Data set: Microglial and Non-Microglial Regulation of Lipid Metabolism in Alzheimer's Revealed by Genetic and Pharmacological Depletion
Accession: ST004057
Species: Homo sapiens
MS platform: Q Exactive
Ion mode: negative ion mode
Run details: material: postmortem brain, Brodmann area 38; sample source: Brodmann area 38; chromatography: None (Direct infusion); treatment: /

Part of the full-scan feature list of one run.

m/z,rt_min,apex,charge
737.487,0.65,5.2e5,-
867.587,0.65,3.2e5,-
860.531,0.65,2.2e5,-
787.562,0.65,1.9e5,-
916.492,0.65,1.9e5,-
711.974,0.65,1.6e5,-
770.500,0.65,1.4e5,-
728.004,0.65,1.2e5,-
659.544,0.65,1.1e5,1
620.915,0.65,1.0e5,-
780.524,0.65,9.9e4,-
991.519,0.65,9.1e4,-
798.523,0.65,8.4e4,-
809.663,0.65,7.3e4,-
818.526,0.65,7.2e4,-
864.605,0.65,6.9e4,-
722.464,0.65,6.9e4,-
846.651,0.65,6.8e4,-
820.556,0.65,6.5e4,-
681.467,0.65,6.2e4,-
710.463,0.75,8.4e4,-
692.936,0.75,7.7e4,-
720.512,0.75,7.0e4,-
871.526,0.76,9.7e4,-
791.532,0.76,6.6e4,-
822.556,0.77,8.2e4,-
742.934,0.84,6.5e4,-
745.479,0.87,3.4e5,-
773.546,0.87,1.1e5,-
804.510,0.87,1.1e5,-
826.552,0.87,9.7e4,-
788.586,0.87,6.8e4,-
620.413,0.93,3.0e5,-
792.523,0.93,8.5e4,-
992.915,0.93,8.3e4,-
606.373,0.93,7.1e4,-
665.434,0.93,6.6e4,-
976.921,0.93,6.2e4,-
995.550,0.94,1.9e5,-
934.657,0.94,1.8e5,-
575.439,0.94,1.7e5,-
792.550,0.94,1.4e5,-
797.526,0.94,1.4e5,-
788.575,0.94,1.3e5,-
596.466,0.94,1.2e5,-
916.844,0.94,1.0e5,-
586.491,0.94,1.0e5,1
791.532,0.94,9.8e4,-
714.495,0.94,8.6e4,-
746.527,0.94,8.6e4,-
981.568,0.94,6.8e4,-
816.527,0.94,6.2e4,-
789.502,0.98,7.1e4,-
957.571,0.99,1.1e5,-
880.602,0.99,7.5e4,-
862.600,1.02,2.2e5,-
860.585,1.02,8.8e4,-
821.510,1.03,1.2e5,-
824.654,1.03,1.1e5,-
822.556,1.03,8.0e4,-
817.496,1.03,8.0e4,-
818.526,1.03,7.2e4,-
796.507,1.03,7.0e4,-
593.867,1.03,6.3e4,-
865.570,1.05,1.8e5,-
807.495,1.05,1.5e5,-
788.575,1.05,1.2e5,-
762.515,1.05,1.0e5,-
826.553,1.05,7.8e4,-
814.588,1.05,7.4e4,-
786.559,1.06,2.2e5,-
868.594,1.06,1.0e5,-
752.004,1.06,8.1e4,-
819.511,1.06,7.8e4,-
848.631,1.06,7.3e4,-
581.428,1.06,6.7e4,-
782.491,1.10,7.9e4,-
846.632,1.10,7.1e4,-
857.461,1.10,7.1e4,-
629.369,1.10,6.7e4,-
788.574,1.14,1.1e5,1
791.532,1.14,7.3e4,-
562.259,1.15,7.2e4,-
730.496,1.15,6.5e4,-
869.546,1.21,6.3e4,-
686.851,1.23,6.9e4,-
580.268,1.25,9.5e4,-
708.431,1.26,8.5e5,-
812.573,1.26,1.7e5,-
740.004,1.26,1.1e5,-
788.574,1.26,1.1e5,-
872.529,1.26,7.9e4,-
822.572,1.26,7.1e4,-
605.868,1.29,6.9e4,-
878.490,1.29,6.7e4,-
780.524,1.30,6.7e4,-
798.558,1.31,7.3e4,-
788.575,1.33,1.0e5,-
722.507,1.33,9.1e4,-
796.507,1.33,7.6e4,-
589.180,1.33,7.5e4,-
795.543,1.34,2.4e5,-
716.517,1.34,8.9e4,-
801.540,1.35,2.3e5,-
594.875,1.35,7.7e4,-
647.611,1.35,7.1e4,-
847.525,1.39,7.6e4,-
838.585,1.39,6.7e4,-
748.469,1.40,4.9e5,-
941.796,1.40,1.6e5,-
602.504,1.40,8.4e4,-
742.934,1.40,6.6e4,-
785.546,1.41,4.9e5,-
809.546,1.41,2.9e5,1
775.525,1.41,1.7e5,-
973.775,1.41,1.6e5,-
762.500,1.41,1.6e5,-
914.576,1.41,1.5e5,-
797.526,1.41,1.2e5,1
811.562,1.41,1.1e5,-
761.487,1.41,9.6e4,-
991.519,1.41,7.1e4,-
729.557,1.41,7.1e4,-
975.525,1.41,6.8e4,-
629.485,1.41,6.4e4,-
762.996,1.41,6.2e4,-
744.475,1.42,8.0e5,-
862.545,1.42,3.9e5,-
709.434,1.42,3.6e5,-
919.629,1.42,2.7e5,-
788.574,1.42,1.3e5,-
822.521,1.42,1.3e5,1
744.548,1.42,1.1e5,-
601.510,1.42,1.1e5,-
713.989,1.42,1.1e5,-
791.532,1.42,1.0e5,-
930.626,1.42,9.9e4,1
793.495,1.42,8.4e4,-
996.554,1.42,7.7e4,-
975.774,1.42,6.7e4,-
851.555,1.42,6.3e4,-
981.569,1.42,6.3e4,-
738.493,1.43,3.5e5,2
628.366,1.43,1.9e5,-
744.511,1.43,1.4e5,-
889.572,1.43,1.3e5,-
564.530,1.43,1.2e5,-
565.278,1.43,1.1e5,-
683.588,1.43,1.1e5,-
863.602,1.43,1.1e5,-
821.527,1.43,1.1e5,-
912.561,1.43,1.0e5,-
751.500,1.43,8.9e4,-
726.365,1.43,7.7e4,-
684.581,1.43,7.5e4,-
776.502,1.43,7.5e4,1
560.243,1.43,7.3e4,-
684.535,1.43,6.5e4,-
794.540,1.44,4.4e5,-
711.431,1.44,1.4e5,-
746.505,1.44,8.4e4,-
722.447,1.45,9.8e4,-
720.512,1.45,7.0e4,-
766.509,1.46,6.7e4,-
582.450,1.46,9.5e4,-
780.524,1.49,9.3e4,-
645.444,1.49,7.1e4,-
562.259,1.49,6.9e4,-
747.472,1.53,1.7e5,-
593.366,1.53,1.1e5,2
788.573,1.53,9.8e4,-
835.581,1.54,1.6e5,-
820.556,1.54,8.3e4,-
681.467,1.54,7.6e4,-
810.558,1.56,1.0e5,-
980.559,1.60,1.3e5,-
761.988,1.60,7.6e4,-
791.532,1.60,8.4e4,-
880.506,1.64,6.2e4,-
824.655,1.66,9.4e4,1
798.528,1.66,6.4e4,-
596.466,1.67,8.0e4,-
749.472,1.67,1.9e5,-
700.410,1.67,6.9e4,-
889.569,1.75,1.1e5,-
805.514,1.75,6.8e4,-
810.558,1.78,1.2e5,-
804.510,1.79,9.8e4,-
812.538,1.81,1.5e6,-
726.494,1.81,3.6e5,-
803.556,1.81,2.1e5,-
870.615,1.81,9.2e4,-
752.004,1.81,8.5e4,-
872.530,1.81,7.0e4,-
983.587,1.81,6.8e4,-
832.542,1.82,4.2e5,-
825.540,1.82,2.1e5,1
806.491,1.82,1.7e5,-
889.569,1.82,1.3e5,-
846.542,1.82,1.3e5,-
